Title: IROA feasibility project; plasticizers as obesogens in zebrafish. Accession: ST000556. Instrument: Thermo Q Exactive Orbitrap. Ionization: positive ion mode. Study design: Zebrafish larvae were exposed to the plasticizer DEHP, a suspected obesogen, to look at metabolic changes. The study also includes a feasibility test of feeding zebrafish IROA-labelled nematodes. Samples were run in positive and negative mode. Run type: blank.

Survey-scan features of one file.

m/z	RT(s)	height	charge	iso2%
117.980	238	1.6e4	-	-
88.076	241	1.0e5	-	-
140.982	241	7.4e4	-	-
154.941	241	4.7e4	-	-
102.535	242	2.3e4	-	-
85.028	244	2.4e4	-	-
128.006	244	2.3e4	-	-
140.486	244	1.8e4	-	-
160.964	246	1.8e4	-	-
93.016	247	1.7e4	-	-
125.965	247	1.8e4	-	-
102.535	248	2.8e4	-	-
99.506	248	2.5e4	-	-
78.997	248	1.7e4	-	-
101.034	250	3.5e4	-	-
142.959	250	1.9e4	-	-
173.078	250	3.4e4	-	-
194.944	250	2.2e4	-	-
218.958	250	1.8e4	-	-
132.040	251	1.6e4	-	-
102.535	254	3.1e4	-	-
88.076	256	1.0e5	1	-
79.520	257	8.1e4	-	-
90.504	257	3.1e4	-	-
70.514	259	2.3e4	-	-
144.992	261	8.4e4	-	-
82.022	261	2.1e4	-	-
89.025	261	2.1e4	-	-
102.535	262	3.0e4	-	-
82.022	263	1.8e4	-	-
125.965	263	1.7e4	-	-
149.940	264	2.2e4	-	-
144.961	264	3.1e4	-	-
88.076	264	1.0e5	-	-
82.022	265	2.2e4	-	-
147.989	265	4.3e4	-	-
200.947	265	2.6e4	-	-
142.959	266	1.9e4	-	-
90.976	267	9.8e4	-	-
187.986	267	1.0e5	-	-
102.535	267	3.3e4	-	-
102.021	267	2.8e4	-	-
104.523	267	1.6e4	-	-
82.022	268	2.1e4	-	-
88.076	269	1.0e5	-	-
125.978	269	1.6e4	-	-
93.016	270	2.0e4	-	-
70.514	271	2.4e4	-	-
142.959	271	2.2e4	-	-
103.061	271	2.1e4	-	-
121.072	276	1.2e5	-	-
105.531	276	1.9e4	-	-
82.022	277	2.3e4	-	-
88.076	277	9.8e4	-	-
146.960	278	2.2e4	-	-
143.054	279	3.6e4	-	-
174.953	279	2.3e4	-	-
102.518	280	4.5e4	-	-
142.959	281	2.3e4	-	-
94.521	281	1.7e4	-	-
125.965	282	1.8e4	-	-
138.986	284	9.9e4	-	-
117.966	285	1.7e4	-	-
82.022	285	2.4e4	-	-
106.963	286	1.9e4	-	-
82.022	287	2.1e4	-	-
142.959	287	2.1e4	-	-
141.978	288	1.2e5	-	-
70.514	288	2.1e4	-	-
125.965	289	2.0e4	-	-
125.002	290	5.6e4	-	-
134.986	290	3.6e4	-	-
164.971	290	2.7e4	-	-
138.991	290	2.0e4	-	-
113.023	291	2.3e4	-	-
142.959	291	2.3e4	-	-
176.980	291	2.1e4	-	-
151.009	292	1.6e4	-	-
70.514	293	2.0e4	-	-
97.008	293	4.5e4	-	-
90.548	293	2.9e4	-	-
103.526	294	1.7e4	-	-
151.994	294	3.5e4	-	-
88.076	295	1.0e5	-	-
106.992	295	5.8e4	-	-
250.938	295	1.6e4	-	-
80.016	296	1.8e4	-	-
103.061	297	1.9e4	-	-
126.998	298	4.9e4	-	-
174.984	298	1.6e4	-	-
200.972	299	7.1e4	-	-
105.003	299	5.6e4	-	-
102.535	299	3.4e4	-	-
146.029	299	5.8e4	-	-
174.025	299	2.0e4	-	-
90.976	301	9.1e4	-	-
79.520	301	7.8e4	-	-
102.535	301	2.9e4	-	-
82.022	301	2.3e4	-	-
125.965	301	2.0e4	-	-
